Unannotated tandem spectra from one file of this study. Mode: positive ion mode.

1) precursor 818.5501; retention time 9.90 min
# Ion m/z	int
818.5560	100
801.5289	1
227.2033	24
205.1097	1
73.0288	2

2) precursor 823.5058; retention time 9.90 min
# Ion m/z	int
823.5077	100
425.2133	2
421.2957	15
404.2359	5
403.2334	5
330.1645	2
329.1590	3
273.0983	1
259.1558	1
185.0815	2
129.0187	1

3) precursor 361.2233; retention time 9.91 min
# Ion m/z	int
361.2234	24
353.2690	5
331.1660	3
330.1642	17
329.1614	100
309.2048	2
273.0981	11
269.1393	4
259.1548	4
227.2010	2
213.0765	3
130.1593	5
68.0122	4
54.0095	22

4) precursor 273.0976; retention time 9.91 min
# Ion m/z	int
273.1697	86
273.0969	100

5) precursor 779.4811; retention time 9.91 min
# Ion m/z	int
779.4819	13
775.5276	8
774.5266	16
735.4552	6
730.4997	8
426.2224	20
425.2176	100
420.2618	6
404.2385	13
403.2355	64
361.2244	6
330.1649	4
329.1624	26
54.0094	5

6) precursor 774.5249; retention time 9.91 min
# Ion m/z	int
774.5253	18
757.4981	4
735.4540	10
731.5016	5
730.4989	13
426.2213	21
425.2179	100
420.2611	6
404.2381	14
403.2358	70
361.2242	6
330.1647	5
329.1622	27
54.0096	6

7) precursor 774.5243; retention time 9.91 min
# Ion m/z	int
774.5260	100
757.4974	1
227.2021	36
205.1068	1
73.0282	2

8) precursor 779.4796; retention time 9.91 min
# Ion m/z	int
779.4850	100
733.4793	1

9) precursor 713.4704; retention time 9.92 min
# Ion m/z	int
713.4695	7
691.4255	6
686.4696	8
608.2600	10
607.2569	26
427.2213	4
426.2205	20
425.2165	100
404.2370	11
403.2343	52
361.2235	5
330.1637	4
329.1611	20
54.0096	9

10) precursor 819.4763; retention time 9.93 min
# Ion m/z	int
819.4778	100

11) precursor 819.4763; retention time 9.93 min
# Ion m/z	int
819.4785	100
773.4727	1
228.2052	1
227.2005	2

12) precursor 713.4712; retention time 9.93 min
# Ion m/z	int
713.4711	25
685.4750	9
425.2174	21
227.2022	100
73.0291	4
